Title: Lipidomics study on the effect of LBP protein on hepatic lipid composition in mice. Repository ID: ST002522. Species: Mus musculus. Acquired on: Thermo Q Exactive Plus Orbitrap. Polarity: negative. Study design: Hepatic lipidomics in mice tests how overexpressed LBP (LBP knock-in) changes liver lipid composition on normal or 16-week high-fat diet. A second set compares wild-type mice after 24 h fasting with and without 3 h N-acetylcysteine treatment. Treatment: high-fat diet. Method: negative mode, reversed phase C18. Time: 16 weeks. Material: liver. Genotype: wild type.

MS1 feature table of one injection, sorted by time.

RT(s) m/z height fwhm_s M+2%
293 508.353 2.9e5 12 -
293 728.807 5.4e4 70 -
293 576.340 4.8e4 15 -
293 530.802 4.4e4 56 -
295 558.916 3.9e4 66 -
296 890.535 6.8e4 23 -
296 754.821 4.6e4 27 -
299 258.914 2.4e5 51 -
299 472.830 2.3e5 6 -
299 540.818 1.2e5 19 -
299 404.843 1.0e5 8 -
299 307.854 9.3e4 7 -
299 375.841 6.0e4 10 -
299 608.806 5.1e4 28 -
299 262.767 5.1e4 30 -
299 252.776 5.1e4 14 -
299 497.862 4.7e4 35 -
299 328.902 4.7e4 43 -
299 525.848 4.0e4 27 -
303 933.530 7.3e4 19 -
303 858.545 4.4e4 29 -
303 514.815 4.4e4 25 -
305 370.276 1.2e5 16 -
310 507.873 5.2e4 18 -
310 949.524 4.5e4 22 -
314 945.483 1.4e5 14 -
315 311.932 4.4e4 129 -
316 736.515 2.8e5 10 17
316 492.343 4.8e4 11 -
318 1013.470 5.0e4 16 -
319 341.304 1.1e5 9 -
319 702.808 5.3e4 30 -
322 412.849 4.0e4 95 -
323 494.358 7.1e4 8 -
326 671.292 6.1e4 8 -
327 494.614 4.1e4 37 -
331 635.362 3.4e5 8 -
331 553.455 2.9e5 8 -
331 570.446 1.3e5 8 -
331 543.426 1.2e5 9 -
